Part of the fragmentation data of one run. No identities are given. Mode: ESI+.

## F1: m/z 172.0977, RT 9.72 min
n | ProductMz | Abund
1 | 132.0896 | 999
2 | 111.1123 | 526

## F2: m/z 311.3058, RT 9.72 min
n | ProductMz | Abund
1 | 311.3075 | 999
2 | 172.1045 | 715
3 | 126.1372 | 662
4 | 294.1014 | 662
5 | 252.8769 | 641
6 | 107.9748 | 620
7 | 216.0887 | 589
8 | 254.0988 | 547
9 | 99.0814 | 505
10 | 284.1660 | 505

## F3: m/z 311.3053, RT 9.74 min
n | ProductMz | Abund
1 | 311.3075 | 999
2 | 309.1289 | 463
3 | 213.1965 | 455
4 | 254.0959 | 455
5 | 107.0797 | 422
6 | 90.9761 | 406
7 | 162.0903 | 406
8 | 243.9283 | 406
9 | 292.2023 | 374
10 | 283.1349 | 366

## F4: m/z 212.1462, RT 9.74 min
n | ProductMz | Abund
1 | 168.0856 | 999
2 | 110.0670 | 632
3 | 195.1250 | 574
4 | 135.1070 | 505
5 | 197.0934 | 494
6 | 169.0872 | 310
7 | 170.0970 | 287

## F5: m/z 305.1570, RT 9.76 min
n | ProductMz | Abund
1 | 305.1589 | 999
2 | 107.9661 | 132
3 | 303.1358 | 122
4 | 189.1255 | 120
5 | 80.9486 | 114
6 | 275.1691 | 112
7 | 113.0571 | 107
8 | 190.0398 | 105
9 | 163.0077 | 103
10 | 262.1190 | 101

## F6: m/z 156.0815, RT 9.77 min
n | ProductMz | Abund
1 | 156.0811 | 999
2 | 137.0713 | 137

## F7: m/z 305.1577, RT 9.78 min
n | ProductMz | Abund
1 | 305.1575 | 999
2 | 113.0634 | 149
3 | 168.9499 | 139
4 | 136.0699 | 126
5 | 263.0758 | 107
6 | 303.1195 | 97
7 | 289.1476 | 94
8 | 200.1247 | 92
9 | 208.0544 | 90
10 | 192.1037 | 82

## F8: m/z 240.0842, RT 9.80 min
n | ProductMz | Abund
1 | 172.0961 | 999
2 | 240.0827 | 712
3 | 173.0977 | 514
4 | 158.0766 | 420
5 | 173.1205 | 353
6 | 111.1227 | 288
7 | 170.0733 | 273
8 | 142.1618 | 259
9 | 198.1272 | 240
10 | 170.1019 | 236

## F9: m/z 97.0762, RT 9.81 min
n | ProductMz | Abund
1 | 97.0763 | 999
2 | 97.0397 | 209
3 | 97.2279 | 78

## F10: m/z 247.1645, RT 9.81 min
n | ProductMz | Abund
1 | 124.0864 | 999
2 | 80.9481 | 583
3 | 186.1170 | 365
4 | 102.0621 | 340
5 | 135.1068 | 340
6 | 154.0863 | 299
7 | 164.0908 | 284
8 | 205.0087 | 284
9 | 187.1157 | 279
10 | 203.1313 | 254

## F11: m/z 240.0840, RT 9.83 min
n | ProductMz | Abund
1 | 172.0975 | 999
2 | 158.0870 | 582
3 | 173.0891 | 410
4 | 198.1075 | 402
5 | 96.0395 | 388
6 | 198.2171 | 381
7 | 173.1082 | 374
8 | 233.0411 | 367
9 | 207.1749 | 352
10 | 240.0843 | 352

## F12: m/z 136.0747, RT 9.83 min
n | ProductMz | Abund
1 | 136.0785 | 999
2 | 118.0688 | 581
3 | 109.0774 | 561
4 | 96.0805 | 448

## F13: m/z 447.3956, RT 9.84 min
n | ProductMz | Abund
1 | 106.9561 | 999
2 | 208.8955 | 999
3 | 85.1073 | 984
4 | 174.9354 | 908
5 | 171.1146 | 847
6 | 242.9267 | 818
7 | 113.1340 | 803
8 | 387.1349 | 803
9 | 149.0272 | 772
10 | 279.0079 | 757

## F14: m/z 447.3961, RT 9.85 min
n | ProductMz | Abund
1 | 113.1317 | 999
2 | 183.2144 | 703
3 | 194.0846 | 467
4 | 86.9352 | 453
5 | 127.1552 | 427
6 | 377.2202 | 421
7 | 158.9615 | 414
8 | 431.3656 | 388
9 | 226.9537 | 375
10 | 184.8869 | 361

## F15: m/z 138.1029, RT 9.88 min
n | ProductMz | Abund
1 | 138.1007 | 999
2 | 122.0840 | 144
3 | 109.0763 | 140
4 | 106.9295 | 91

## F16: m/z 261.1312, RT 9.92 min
n | ProductMz | Abund
1 | 261.1327 | 999
2 | 116.9203 | 123
3 | 80.9505 | 119
4 | 88.9696 | 116
5 | 221.0061 | 112
6 | 202.0987 | 106
7 | 127.1217 | 102
8 | 191.1490 | 99
9 | 244.1084 | 99
10 | 150.0584 | 94

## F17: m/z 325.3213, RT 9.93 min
n | ProductMz | Abund
1 | 325.3247 | 999
2 | 90.9772 | 327
3 | 280.0855 | 289
4 | 221.2160 | 279
5 | 159.9735 | 275
6 | 180.0984 | 265
7 | 190.9099 | 265
8 | 145.0832 | 251
9 | 143.1119 | 246
10 | 127.1464 | 218

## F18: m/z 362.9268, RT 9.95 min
n | ProductMz | Abund
1 | 226.9530 | 999
2 | 158.9643 | 686
3 | 90.9770 | 271
4 | 100.0775 | 176
5 | 361.1531 | 141
6 | 324.1837 | 132
7 | 246.1659 | 130
8 | 296.9966 | 121
9 | 361.1851 | 118
10 | 161.0869 | 116

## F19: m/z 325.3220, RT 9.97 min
n | ProductMz | Abund
1 | 325.3188 | 999
2 | 279.9073 | 433
3 | 241.1536 | 333
4 | 261.8988 | 328
5 | 323.3069 | 322
6 | 243.8969 | 301
7 | 233.8979 | 291
8 | 178.9713 | 270
9 | 263.9957 | 264
10 | 267.1515 | 264

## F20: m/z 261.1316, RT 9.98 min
n | ProductMz | Abund
1 | 261.1343 | 999
2 | 188.0806 | 308
3 | 256.0134 | 289
4 | 186.1136 | 279
5 | 238.0331 | 279
6 | 136.0861 | 275
7 | 185.0951 | 275
8 | 215.9835 | 270
9 | 202.1012 | 256
10 | 229.0131 | 251

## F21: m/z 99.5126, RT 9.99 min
n | ProductMz | Abund
1 | 88.0036 | 999
2 | 97.0086 | 968
3 | 98.0069 | 324
4 | 89.0010 | 212
5 | 79.0005 | 169
6 | 88.0179 | 149
7 | 87.0019 | 125
8 | 87.9820 | 91
9 | 79.9985 | 90
10 | 81.9516 | 84

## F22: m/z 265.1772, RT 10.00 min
n | ProductMz | Abund
1 | 206.1393 | 999
2 | 165.1126 | 885
3 | 207.1242 | 583
4 | 225.9096 | 409
5 | 148.0871 | 396
6 | 174.9092 | 396
7 | 220.9011 | 369
8 | 148.9763 | 349
9 | 108.9641 | 335
10 | 240.0927 | 329

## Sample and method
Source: Homo sapiens
Instrument: maXis (Bruker Daltonics maXis series)
Preparation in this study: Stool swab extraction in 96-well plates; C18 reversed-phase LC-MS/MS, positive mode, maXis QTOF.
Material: human stool
Data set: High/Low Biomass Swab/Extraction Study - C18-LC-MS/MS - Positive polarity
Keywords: HighBiomass, LowBiomass
